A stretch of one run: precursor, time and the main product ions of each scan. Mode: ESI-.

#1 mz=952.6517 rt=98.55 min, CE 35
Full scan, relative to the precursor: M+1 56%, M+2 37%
peak_mz <- c(736.503, 754.539, 916.571)
abundance <- c(3, 3, 100)

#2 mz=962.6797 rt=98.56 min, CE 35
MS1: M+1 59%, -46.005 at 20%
peak_mz <- c(464.691, 518.486, 593.668, 703.565, 755.949, 773.398, 927.827, 931.041, 946.286, 949.559)
abundance <- c(75, 23, 38, 73, 100, 47, 35, 93, 43, 35)

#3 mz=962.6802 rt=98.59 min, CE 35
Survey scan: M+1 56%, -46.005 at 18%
peak_mz <- c(353.702, 355.396, 634.830, 635.519, 637.399, 638.957, 744.849, 798.054, 800.752, 902.014)
abundance <- c(100, 38, 44, 55, 29, 32, 81, 37, 51, 59)

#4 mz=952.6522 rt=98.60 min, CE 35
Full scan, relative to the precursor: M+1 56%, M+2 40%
peak_mz <- c(736.617, 754.561, 916.566)
abundance <- c(2, 3, 100)

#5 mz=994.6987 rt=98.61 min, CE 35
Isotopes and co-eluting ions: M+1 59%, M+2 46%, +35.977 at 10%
peak_mz <- c(779.603, 797.676, 958.654, 959.601, 960.626)
abundance <- c(3, 3, 43, 100, 25)

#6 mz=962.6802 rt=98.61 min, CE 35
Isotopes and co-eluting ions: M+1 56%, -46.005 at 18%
peak_mz <- c(560.281, 609.535, 637.280, 776.798, 783.383, 806.644, 829.991, 906.711, 928.471, 946.967)
abundance <- c(11, 20, 57, 33, 37, 84, 38, 100, 40, 13)

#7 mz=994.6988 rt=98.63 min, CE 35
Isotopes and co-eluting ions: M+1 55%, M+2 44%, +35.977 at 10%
peak_mz <- c(779.483, 796.772, 797.623, 958.628, 959.662, 960.707)
abundance <- c(3, 3, 3, 42, 100, 22)

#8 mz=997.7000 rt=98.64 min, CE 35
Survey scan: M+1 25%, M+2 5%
peak_mz <- c(778.792, 796.838, 958.638, 959.631, 960.615, 961.739)
abundance <- c(3, 3, 100, 47, 62, 12)

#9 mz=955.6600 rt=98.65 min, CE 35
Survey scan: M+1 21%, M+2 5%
peak_mz <- c(736.440, 754.491, 916.573, 917.609, 918.591, 919.726)
abundance <- c(3, 2, 100, 80, 65, 16)

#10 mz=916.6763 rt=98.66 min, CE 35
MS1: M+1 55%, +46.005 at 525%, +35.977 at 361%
peak_mz <- c(364.447, 545.081, 574.864, 592.608, 593.624, 634.425, 736.537, 737.565, 754.583, 755.568)
abundance <- c(7, 4, 5, 100, 33, 6, 68, 32, 100, 42)

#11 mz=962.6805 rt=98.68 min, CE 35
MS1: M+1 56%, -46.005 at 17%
peak_mz <- c(325.139, 371.433, 480.695, 681.399, 727.290, 798.349, 889.909, 919.549, 927.058, 946.130)
abundance <- c(33, 33, 37, 26, 51, 57, 39, 100, 31, 58)

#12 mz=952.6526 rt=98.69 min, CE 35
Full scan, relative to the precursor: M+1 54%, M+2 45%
peak_mz <- c(754.571, 916.576, 917.586)
abundance <- c(2, 100, 26)

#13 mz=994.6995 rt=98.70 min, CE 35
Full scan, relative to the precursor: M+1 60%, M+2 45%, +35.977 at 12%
peak_mz <- c(779.642, 796.530, 797.692, 958.753, 959.641, 960.693)
abundance <- c(3, 3, 3, 57, 100, 25)

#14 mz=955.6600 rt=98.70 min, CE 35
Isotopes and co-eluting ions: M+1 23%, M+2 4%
peak_mz <- c(736.713, 754.661, 755.623, 916.586, 917.661, 918.613, 919.609)
abundance <- c(3, 3, 3, 100, 78, 58, 15)

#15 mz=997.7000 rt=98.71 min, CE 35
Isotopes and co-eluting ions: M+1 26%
peak_mz <- c(796.558, 958.612, 959.676, 960.669, 961.642)
abundance <- c(2, 100, 56, 64, 14)

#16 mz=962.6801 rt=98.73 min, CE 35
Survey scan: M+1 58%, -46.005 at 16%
peak_mz <- c(633.582, 661.226, 944.871)
abundance <- c(55, 39, 100)

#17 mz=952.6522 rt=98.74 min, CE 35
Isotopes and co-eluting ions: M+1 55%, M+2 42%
peak_mz <- c(736.564, 754.623, 916.616, 917.568)
abundance <- c(2, 2, 100, 37)

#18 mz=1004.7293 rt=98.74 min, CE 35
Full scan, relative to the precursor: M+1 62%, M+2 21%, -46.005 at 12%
peak_mz <- c(452.262, 664.629, 665.673, 732.628, 776.562, 788.664, 794.724, 968.661, 970.683, 988.660)
abundance <- c(3, 14, 6, 3, 3, 5, 3, 39, 33, 100)

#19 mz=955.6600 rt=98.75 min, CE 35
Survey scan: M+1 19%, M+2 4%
peak_mz <- c(736.517, 737.585, 754.519, 755.488, 916.585, 917.605, 918.625, 919.598)
abundance <- c(3, 3, 3, 2, 90, 100, 50, 21)

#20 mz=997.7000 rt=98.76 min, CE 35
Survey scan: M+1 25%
peak_mz <- c(778.508, 796.528, 797.418, 958.640, 959.638, 960.608, 961.699)
abundance <- c(4, 4, 3, 100, 58, 64, 11)

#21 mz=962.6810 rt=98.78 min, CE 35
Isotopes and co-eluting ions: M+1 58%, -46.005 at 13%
peak_mz <- c(678.479, 709.554, 753.544, 783.325, 797.777, 799.601, 903.106, 917.817, 925.528, 945.666)
abundance <- c(90, 39, 100, 47, 62, 64, 37, 35, 43, 33)

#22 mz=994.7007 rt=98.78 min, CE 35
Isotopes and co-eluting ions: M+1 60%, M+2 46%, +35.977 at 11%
peak_mz <- c(778.581, 796.671, 958.590)
abundance <- c(3, 5, 100)

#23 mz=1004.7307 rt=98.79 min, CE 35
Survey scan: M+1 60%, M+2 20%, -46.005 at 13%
peak_mz <- c(610.166, 744.058, 789.652, 807.788, 969.625, 988.526)
abundance <- c(3, 2, 4, 8, 100, 5)

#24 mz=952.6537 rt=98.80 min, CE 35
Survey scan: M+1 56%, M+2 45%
peak_mz <- c(736.527, 916.625, 917.575)
abundance <- c(3, 100, 36)

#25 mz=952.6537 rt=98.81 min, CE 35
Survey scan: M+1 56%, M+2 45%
peak_mz <- c(736.534, 754.681, 755.631, 916.573, 917.607, 918.581)
abundance <- c(2, 2, 3, 54, 100, 28)

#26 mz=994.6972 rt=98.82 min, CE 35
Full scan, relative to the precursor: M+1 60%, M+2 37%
peak_mz <- c(778.513, 796.631, 958.583)
abundance <- c(2, 3, 100)

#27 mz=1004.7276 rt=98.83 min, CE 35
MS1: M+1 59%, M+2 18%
peak_mz <- c(646.011, 664.518, 789.252, 794.198, 806.740, 969.474, 986.059)
abundance <- c(2, 3, 6, 5, 3, 100, 2)

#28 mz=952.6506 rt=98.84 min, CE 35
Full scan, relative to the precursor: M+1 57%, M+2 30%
peak_mz <- c(754.575, 755.708, 916.041, 916.642, 917.600, 918.689)
abundance <- c(2, 2, 3, 58, 100, 30)

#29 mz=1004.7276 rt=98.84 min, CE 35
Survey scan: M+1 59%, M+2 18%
peak_mz <- c(339.263, 452.250, 664.490, 665.454, 776.648, 794.560, 831.666, 968.645, 970.572, 988.740)
abundance <- c(3, 5, 17, 4, 2, 5, 3, 30, 35, 100)

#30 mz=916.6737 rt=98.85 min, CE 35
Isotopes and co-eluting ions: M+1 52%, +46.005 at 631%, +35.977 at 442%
peak_mz <- c(339.408, 380.335, 448.485, 544.799, 556.767, 574.491, 592.664, 700.755, 736.554, 754.483)
abundance <- c(35, 3, 4, 3, 4, 3, 87, 3, 44, 100)

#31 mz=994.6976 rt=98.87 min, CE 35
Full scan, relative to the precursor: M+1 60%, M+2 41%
peak_mz <- c(778.663, 796.615, 958.563)
abundance <- c(3, 4, 100)

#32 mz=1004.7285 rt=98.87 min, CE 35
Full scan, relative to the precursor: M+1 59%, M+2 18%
peak_mz <- c(481.076, 651.211, 744.148, 789.407, 806.556, 944.727, 969.512, 970.181, 988.924)
abundance <- c(2, 3, 4, 2, 5, 2, 100, 2, 5)

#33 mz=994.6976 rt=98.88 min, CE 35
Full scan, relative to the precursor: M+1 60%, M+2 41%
peak_mz <- c(778.549, 796.596, 958.626, 959.584)
abundance <- c(2, 3, 100, 35)

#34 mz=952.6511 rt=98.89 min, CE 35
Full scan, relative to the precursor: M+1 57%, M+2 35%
peak_mz <- c(754.562, 916.624, 917.634, 918.633)
abundance <- c(2, 49, 100, 20)

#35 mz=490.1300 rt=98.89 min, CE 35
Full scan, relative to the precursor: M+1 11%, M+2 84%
peak_mz <- c(454.197)
abundance <- c(100)

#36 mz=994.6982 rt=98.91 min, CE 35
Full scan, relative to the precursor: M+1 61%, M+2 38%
peak_mz <- c(778.591, 796.623, 958.627, 959.585)
abundance <- c(2, 3, 100, 33)

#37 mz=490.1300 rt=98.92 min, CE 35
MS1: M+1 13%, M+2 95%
peak_mz <- c(452.273, 454.209)
abundance <- c(3, 100)

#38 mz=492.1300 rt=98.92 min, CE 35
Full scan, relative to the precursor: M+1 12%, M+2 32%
peak_mz <- c(454.214, 455.252, 456.207)
abundance <- c(48, 33, 100)

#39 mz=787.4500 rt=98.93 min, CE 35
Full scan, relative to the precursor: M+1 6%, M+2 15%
peak_mz <- c(441.304, 454.251, 455.247, 456.220, 457.215, 748.493, 749.522, 750.544, 751.521)
abundance <- c(3, 11, 13, 100, 22, 6, 4, 9, 6)

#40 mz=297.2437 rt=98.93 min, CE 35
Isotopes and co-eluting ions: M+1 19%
peak_mz <- c(182.934, 184.150, 196.980, 225.247, 233.259, 237.258, 253.250, 260.019, 261.819, 279.260)
abundance <- c(100, 15, 7, 7, 7, 11, 71, 4, 16, 40)

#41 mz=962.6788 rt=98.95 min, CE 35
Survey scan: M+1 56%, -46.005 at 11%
peak_mz <- c(312.220, 354.381, 379.202, 636.300, 779.543, 781.238, 799.362, 885.388, 891.143, 943.883)
abundance <- c(19, 26, 18, 13, 47, 50, 100, 14, 17, 84)

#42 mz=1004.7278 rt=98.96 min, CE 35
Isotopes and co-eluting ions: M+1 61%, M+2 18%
peak_mz <- c(680.385, 806.609, 968.575, 969.217)
abundance <- c(2, 7, 100, 3)

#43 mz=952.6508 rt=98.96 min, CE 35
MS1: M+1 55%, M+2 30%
peak_mz <- c(736.458, 754.576, 916.553)
abundance <- c(2, 3, 100)

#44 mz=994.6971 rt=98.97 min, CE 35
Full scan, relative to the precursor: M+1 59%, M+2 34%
peak_mz <- c(778.568, 796.606, 958.610, 959.595)
abundance <- c(3, 3, 100, 35)

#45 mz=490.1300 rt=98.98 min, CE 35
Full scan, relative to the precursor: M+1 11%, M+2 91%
peak_mz <- c(454.207)
abundance <- c(100)

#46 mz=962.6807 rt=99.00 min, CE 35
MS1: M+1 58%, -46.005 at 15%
peak_mz <- c(357.698, 379.386, 637.610, 781.843, 786.777, 797.620, 798.842, 799.549, 833.816, 928.108)
abundance <- c(26, 27, 33, 39, 29, 46, 26, 100, 33, 38)

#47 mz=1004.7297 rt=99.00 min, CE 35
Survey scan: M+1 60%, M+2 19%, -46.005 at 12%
peak_mz <- c(788.524, 806.444, 901.650, 968.591)
abundance <- c(2, 7, 2, 100)

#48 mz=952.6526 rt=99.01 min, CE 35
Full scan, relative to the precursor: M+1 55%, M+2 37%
peak_mz <- c(736.602, 754.605, 916.559)
abundance <- c(3, 4, 100)

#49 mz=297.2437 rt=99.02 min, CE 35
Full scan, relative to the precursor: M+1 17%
peak_mz <- c(183.002, 184.062, 197.159, 212.028, 225.055, 226.009, 233.283, 253.278, 269.246, 279.254)
abundance <- c(100, 14, 4, 3, 8, 4, 4, 75, 3, 30)

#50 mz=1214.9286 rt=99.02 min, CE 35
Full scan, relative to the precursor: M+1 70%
peak_mz <- c(493.330, 519.556, 592.266, 916.594, 959.193, 1175.839, 1196.666)
abundance <- c(14, 21, 17, 100, 7, 10, 21)

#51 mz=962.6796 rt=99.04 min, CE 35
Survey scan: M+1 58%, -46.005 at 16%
peak_mz <- c(635.772, 637.967, 748.641, 781.401, 798.116, 799.594, 800.884, 814.609, 882.288, 943.857)
abundance <- c(29, 29, 27, 100, 62, 42, 41, 75, 24, 68)

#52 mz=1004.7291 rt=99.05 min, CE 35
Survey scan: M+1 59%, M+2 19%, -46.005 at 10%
peak_mz <- c(788.601, 806.621, 968.566, 969.189)
abundance <- c(3, 13, 100, 4)

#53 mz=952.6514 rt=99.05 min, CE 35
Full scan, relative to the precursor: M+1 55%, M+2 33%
peak_mz <- c(736.594, 754.598, 916.556)
abundance <- c(2, 3, 100)

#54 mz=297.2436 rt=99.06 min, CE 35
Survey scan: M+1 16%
peak_mz <- c(183.048, 184.046, 185.149, 196.985, 210.943, 226.197, 237.257, 251.279, 261.741, 279.286)
abundance <- c(100, 10, 3, 7, 3, 3, 3, 2, 2, 12)

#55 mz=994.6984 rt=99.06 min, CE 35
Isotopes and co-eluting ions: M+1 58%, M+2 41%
peak_mz <- c(779.722, 796.613, 797.626, 958.744, 959.641, 960.631)
abundance <- c(3, 3, 4, 57, 100, 29)

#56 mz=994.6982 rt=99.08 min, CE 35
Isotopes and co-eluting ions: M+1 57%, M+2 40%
peak_mz <- c(778.626, 796.661, 797.659, 958.838, 959.684, 960.728)
abundance <- c(2, 2, 3, 66, 100, 25)

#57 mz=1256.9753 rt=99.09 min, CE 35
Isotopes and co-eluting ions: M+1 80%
peak_mz <- c(471.741, 936.965, 940.513, 986.988, 1106.186, 1106.994, 1220.180, 1237.941, 1238.926)
abundance <- c(15, 44, 7, 6, 100, 7, 4, 11, 15)

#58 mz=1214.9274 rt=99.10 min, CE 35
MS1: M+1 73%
peak_mz <- c(730.621, 916.354, 917.024, 1042.603, 1196.324)
abundance <- c(33, 100, 25, 15, 36)

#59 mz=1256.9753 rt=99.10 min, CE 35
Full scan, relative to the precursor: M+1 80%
peak_mz <- c(796.409, 958.655)
abundance <- c(2, 100)

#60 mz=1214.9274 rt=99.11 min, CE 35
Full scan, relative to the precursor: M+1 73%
peak_mz <- c(916.529)
abundance <- c(100)

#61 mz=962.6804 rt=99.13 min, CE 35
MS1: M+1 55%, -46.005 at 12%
peak_mz <- c(607.893, 628.129, 799.374, 800.654, 875.404, 887.641, 890.951, 903.717, 909.517, 919.603)
abundance <- c(25, 45, 100, 45, 44, 39, 50, 94, 14, 61)

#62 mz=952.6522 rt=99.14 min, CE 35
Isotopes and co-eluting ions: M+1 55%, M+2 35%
peak_mz <- c(736.544, 754.556, 916.600, 917.574)
abundance <- c(2, 2, 100, 41)

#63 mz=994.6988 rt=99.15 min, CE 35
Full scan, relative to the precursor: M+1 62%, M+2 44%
peak_mz <- c(779.638, 797.625, 958.741, 959.656, 960.642)
abundance <- c(2, 3, 56, 100, 25)

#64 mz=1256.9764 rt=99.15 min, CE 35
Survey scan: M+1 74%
peak_mz <- c(958.949, 963.780, 1105.934, 1134.753, 1212.375)
abundance <- c(76, 10, 100, 19, 42)

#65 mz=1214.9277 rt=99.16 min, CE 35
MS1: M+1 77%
peak_mz <- c(339.025, 720.342, 890.363, 916.647, 949.857, 1058.647)
abundance <- c(18, 8, 16, 100, 11, 19)

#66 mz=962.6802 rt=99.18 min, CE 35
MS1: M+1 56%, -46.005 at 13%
peak_mz <- c(543.639, 636.765, 638.026, 781.574, 861.676, 902.118, 902.838, 904.577, 907.801, 917.731)
abundance <- c(25, 33, 47, 32, 40, 39, 100, 49, 58, 49)

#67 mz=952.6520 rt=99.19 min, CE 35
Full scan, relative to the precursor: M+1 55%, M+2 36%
peak_mz <- c(736.529, 754.322, 916.568, 917.577)
abundance <- c(2, 2, 100, 62)

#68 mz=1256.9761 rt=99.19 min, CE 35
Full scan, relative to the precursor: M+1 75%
peak_mz <- c(408.076, 432.383, 559.596, 958.676, 959.768, 977.614, 1105.926, 1106.776)
abundance <- c(7, 17, 14, 53, 8, 8, 100, 9)

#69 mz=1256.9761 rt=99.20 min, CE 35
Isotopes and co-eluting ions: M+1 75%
peak_mz <- c(958.572)
abundance <- c(100)

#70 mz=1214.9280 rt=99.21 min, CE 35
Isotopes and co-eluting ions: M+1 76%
peak_mz <- c(916.555)
abundance <- c(100)

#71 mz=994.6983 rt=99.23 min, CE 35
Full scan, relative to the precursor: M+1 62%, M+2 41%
peak_mz <- c(778.553, 796.677, 958.579)
abundance <- c(2, 4, 100)

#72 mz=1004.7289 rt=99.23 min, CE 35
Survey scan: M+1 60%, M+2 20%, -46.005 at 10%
peak_mz <- c(363.345, 687.513, 807.761, 905.638, 969.479, 979.191, 986.114, 988.400)
abundance <- c(3, 3, 4, 3, 100, 2, 2, 4)

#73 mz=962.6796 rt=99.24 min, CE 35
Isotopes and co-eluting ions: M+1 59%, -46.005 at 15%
peak_mz <- c(429.868, 634.822, 641.726, 725.538, 799.589, 800.495, 832.604, 837.207, 903.735, 919.805)
abundance <- c(18, 21, 23, 31, 100, 29, 87, 17, 87, 83)

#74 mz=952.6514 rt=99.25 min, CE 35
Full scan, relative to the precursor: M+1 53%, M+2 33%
peak_mz <- c(736.546, 754.651, 916.634, 917.648)
abundance <- c(2, 2, 100, 34)

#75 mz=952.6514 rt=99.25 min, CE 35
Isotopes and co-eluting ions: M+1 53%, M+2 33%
peak_mz <- c(754.630, 916.656, 917.587, 918.594)
abundance <- c(2, 52, 100, 24)

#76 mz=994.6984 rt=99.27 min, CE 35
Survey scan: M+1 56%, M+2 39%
peak_mz <- c(778.603, 796.703, 958.615)
abundance <- c(3, 4, 100)

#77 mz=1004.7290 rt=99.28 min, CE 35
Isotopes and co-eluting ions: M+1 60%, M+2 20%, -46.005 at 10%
peak_mz <- c(645.728, 693.059, 789.557, 969.137, 969.741)
abundance <- c(5, 3, 6, 26, 100)

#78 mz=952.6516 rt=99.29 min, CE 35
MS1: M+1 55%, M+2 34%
peak_mz <- c(736.489, 737.589, 755.643, 916.748, 917.619, 918.671)
abundance <- c(2, 2, 2, 63, 100, 26)

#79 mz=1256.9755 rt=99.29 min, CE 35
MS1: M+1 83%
peak_mz <- c(958.520, 1106.274, 1107.329)
abundance <- c(100, 7, 2)

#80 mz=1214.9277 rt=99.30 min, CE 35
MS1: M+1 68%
peak_mz <- c(916.604)
abundance <- c(100)

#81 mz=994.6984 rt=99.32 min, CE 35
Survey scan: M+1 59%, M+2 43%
peak_mz <- c(796.547, 958.614)
abundance <- c(4, 100)

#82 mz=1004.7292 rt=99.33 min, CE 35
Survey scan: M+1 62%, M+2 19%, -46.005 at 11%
peak_mz <- c(926.886, 945.214, 969.594, 986.150, 988.852)
abundance <- c(2, 3, 100, 2, 3)

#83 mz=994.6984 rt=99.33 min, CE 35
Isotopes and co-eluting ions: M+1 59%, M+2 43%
peak_mz <- c(778.617, 796.600, 958.668, 959.548)
abundance <- c(3, 3, 100, 27)

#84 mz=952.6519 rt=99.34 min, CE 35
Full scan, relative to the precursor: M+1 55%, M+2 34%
peak_mz <- c(754.708, 755.680, 916.560, 917.609, 918.669)
abundance <- c(2, 2, 46, 100, 25)

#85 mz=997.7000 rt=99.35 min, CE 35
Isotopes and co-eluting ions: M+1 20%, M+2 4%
peak_mz <- c(778.633, 780.543, 796.664, 797.925, 958.653, 959.631, 960.630, 961.642)
abundance <- c(2, 3, 3, 2, 100, 41, 61, 10)

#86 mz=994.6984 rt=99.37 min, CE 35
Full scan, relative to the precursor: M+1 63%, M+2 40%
peak_mz <- c(778.432, 779.625, 796.562, 958.653, 959.601)
abundance <- c(2, 2, 3, 100, 52)

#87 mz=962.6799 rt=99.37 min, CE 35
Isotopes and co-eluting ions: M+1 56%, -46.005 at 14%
peak_mz <- c(711.752, 719.735, 883.048)
abundance <- c(88, 96, 100)

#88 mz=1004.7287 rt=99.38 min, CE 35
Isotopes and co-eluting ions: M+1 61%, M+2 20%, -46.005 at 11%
peak_mz <- c(806.617, 884.575, 888.587, 916.692, 968.635, 969.835, 970.607, 986.084, 987.217, 988.700)
abundance <- c(3, 3, 4, 8, 100, 10, 65, 6, 4, 27)

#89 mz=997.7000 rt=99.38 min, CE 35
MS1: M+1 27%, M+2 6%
peak_mz <- c(778.528, 796.616, 797.583, 958.669, 959.633, 960.631, 961.705)
abundance <- c(3, 3, 3, 100, 38, 57, 12)

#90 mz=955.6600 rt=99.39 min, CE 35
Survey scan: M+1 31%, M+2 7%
peak_mz <- c(736.408, 737.502, 754.612, 916.594, 917.594, 918.606, 919.609)
abundance <- c(2, 2, 3, 100, 46, 55, 12)

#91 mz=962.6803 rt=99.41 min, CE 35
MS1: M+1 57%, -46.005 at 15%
peak_mz <- c(353.351, 380.090, 636.847, 637.662, 704.601, 780.158, 798.734, 799.681, 930.603, 943.828)
abundance <- c(33, 45, 100, 59, 28, 51, 75, 63, 65, 43)

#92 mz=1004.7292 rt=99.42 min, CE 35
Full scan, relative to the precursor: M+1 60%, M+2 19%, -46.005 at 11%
peak_mz <- c(752.511, 788.494, 806.774, 930.322, 968.640)
abundance <- c(2, 7, 4, 3, 100)

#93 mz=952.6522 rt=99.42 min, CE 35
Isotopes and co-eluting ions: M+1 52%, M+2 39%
peak_mz <- c(736.629, 754.661, 916.548)
abundance <- c(3, 3, 100)

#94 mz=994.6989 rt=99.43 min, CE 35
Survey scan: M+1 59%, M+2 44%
peak_mz <- c(778.508, 796.601, 958.634, 959.683)
abundance <- c(3, 3, 100, 33)

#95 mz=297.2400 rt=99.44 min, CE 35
peak_mz <- c(182.953, 183.956, 197.216, 212.192, 225.221, 226.116, 233.017, 237.252, 251.291, 279.303)
abundance <- c(100, 17, 5, 7, 5, 4, 5, 8, 4, 21)

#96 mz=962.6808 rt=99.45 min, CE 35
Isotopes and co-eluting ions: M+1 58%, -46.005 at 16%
peak_mz <- c(607.067, 624.429, 634.794, 637.658, 781.484, 798.702, 799.660, 800.686, 874.219, 943.922)
abundance <- c(19, 13, 14, 44, 100, 26, 26, 36, 11, 15)

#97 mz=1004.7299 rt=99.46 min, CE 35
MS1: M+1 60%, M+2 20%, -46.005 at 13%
peak_mz <- c(806.510, 968.584)
abundance <- c(2, 100)

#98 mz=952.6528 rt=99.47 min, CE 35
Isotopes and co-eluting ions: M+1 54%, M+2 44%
peak_mz <- c(736.636, 754.646, 916.558)
abundance <- c(2, 3, 100)

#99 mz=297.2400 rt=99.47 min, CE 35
peak_mz <- c(183.006, 184.059, 197.937, 212.006, 225.132, 233.272, 237.188, 251.258, 253.254, 279.313)
abundance <- c(100, 15, 5, 3, 8, 7, 3, 4, 77, 34)

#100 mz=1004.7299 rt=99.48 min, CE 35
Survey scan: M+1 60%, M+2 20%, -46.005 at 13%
peak_mz <- c(641.149, 665.616, 788.474, 916.816, 947.108, 968.520, 969.294, 970.588, 988.342, 988.991)
abundance <- c(4, 8, 4, 21, 6, 100, 10, 93, 9, 9)

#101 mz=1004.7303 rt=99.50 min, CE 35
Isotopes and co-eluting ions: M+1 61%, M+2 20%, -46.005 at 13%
peak_mz <- c(644.884, 788.617, 806.504, 848.818, 968.651)
abundance <- c(9, 3, 6, 4, 100)

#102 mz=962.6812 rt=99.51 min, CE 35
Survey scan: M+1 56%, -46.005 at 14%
peak_mz <- c(636.955, 637.726, 764.575, 781.632, 798.656, 799.607, 800.675, 841.703, 855.739, 944.520)
abundance <- c(60, 38, 14, 22, 32, 100, 10, 21, 21, 13)

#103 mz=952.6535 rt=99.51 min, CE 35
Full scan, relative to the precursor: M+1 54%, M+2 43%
peak_mz <- c(754.622, 916.588)
abundance <- c(3, 100)

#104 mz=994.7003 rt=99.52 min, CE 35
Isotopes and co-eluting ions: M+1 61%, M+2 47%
peak_mz <- c(796.790, 958.641, 959.603, 960.611)
abundance <- c(3, 47, 100, 28)

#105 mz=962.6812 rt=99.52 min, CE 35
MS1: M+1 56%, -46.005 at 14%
peak_mz <- c(634.310, 665.332, 719.584, 742.327, 764.443, 862.802, 901.717, 928.801, 945.868, 946.634)
abundance <- c(39, 31, 58, 16, 39, 100, 32, 30, 64, 11)

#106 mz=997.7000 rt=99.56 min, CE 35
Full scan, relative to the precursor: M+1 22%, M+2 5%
peak_mz <- c(778.757, 796.570, 798.457, 958.610, 959.691, 960.663, 961.617)
abundance <- c(2, 2, 3, 100, 62, 65, 14)

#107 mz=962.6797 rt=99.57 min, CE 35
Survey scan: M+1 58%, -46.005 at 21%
peak_mz <- c(356.180, 357.273, 579.349, 620.566, 651.420, 764.276, 798.677, 802.826, 902.178, 946.529)
abundance <- c(31, 100, 28, 26, 28, 17, 29, 30, 24, 63)

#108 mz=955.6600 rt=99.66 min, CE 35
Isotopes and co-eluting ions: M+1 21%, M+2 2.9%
peak_mz <- c(736.653, 754.587, 916.594, 917.592, 918.576, 919.659)
abundance <- c(2, 3, 100, 65, 66, 15)

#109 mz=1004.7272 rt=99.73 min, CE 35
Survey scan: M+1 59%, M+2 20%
peak_mz <- c(389.434, 544.211, 743.967, 789.803, 807.615, 968.682, 969.636, 986.183)
abundance <- c(3, 3, 3, 3, 7, 9, 100, 3)

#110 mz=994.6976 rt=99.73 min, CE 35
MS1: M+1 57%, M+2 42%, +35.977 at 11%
peak_mz <- c(778.654, 796.684, 958.599)
abundance <- c(3, 3, 100)

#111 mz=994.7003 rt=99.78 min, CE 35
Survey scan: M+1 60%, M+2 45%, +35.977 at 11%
peak_mz <- c(778.569, 796.748, 958.567)
abundance <- c(3, 4, 100)

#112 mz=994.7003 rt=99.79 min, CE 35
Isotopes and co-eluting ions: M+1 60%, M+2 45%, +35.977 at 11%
peak_mz <- c(778.628, 796.685, 958.620, 959.605)
abundance <- c(4, 3, 100, 40)

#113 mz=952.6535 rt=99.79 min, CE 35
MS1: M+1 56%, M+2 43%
peak_mz <- c(737.563, 754.557, 755.570, 916.734, 917.625, 918.685)
abundance <- c(2, 3, 3, 60, 100, 28)

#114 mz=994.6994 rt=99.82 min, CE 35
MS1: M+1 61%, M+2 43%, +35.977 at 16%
peak_mz <- c(778.616, 796.611, 958.646, 959.579)
abundance <- c(3, 2, 100, 32)

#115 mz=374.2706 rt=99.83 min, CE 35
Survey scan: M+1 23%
peak_mz <- c(146.992, 163.982, 226.211, 330.374)
abundance <- c(18, 100, 14, 4)

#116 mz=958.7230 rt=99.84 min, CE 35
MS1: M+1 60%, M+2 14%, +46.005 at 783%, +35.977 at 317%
peak_mz <- c(353.435, 463.366, 598.910, 634.706, 635.643, 677.631, 778.570, 779.634, 796.564, 797.568)
abundance <- c(53, 6, 5, 98, 100, 5, 50, 48, 88, 79)

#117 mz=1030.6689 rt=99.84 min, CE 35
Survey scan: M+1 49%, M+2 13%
peak_mz <- c(399.405, 634.702, 681.280, 792.806, 890.206, 934.646, 971.303, 972.249, 1010.696)
abundance <- c(18, 18, 56, 42, 34, 42, 18, 33, 100)

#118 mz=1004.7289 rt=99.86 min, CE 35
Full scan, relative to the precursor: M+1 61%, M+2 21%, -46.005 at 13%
peak_mz <- c(644.855, 806.339, 960.930, 968.690, 986.774)
abundance <- c(3, 10, 2, 100, 5)

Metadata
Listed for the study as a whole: food metagenome, blank sample
Instrument: LTQ-FT (Thermo Fisher Scientific)
This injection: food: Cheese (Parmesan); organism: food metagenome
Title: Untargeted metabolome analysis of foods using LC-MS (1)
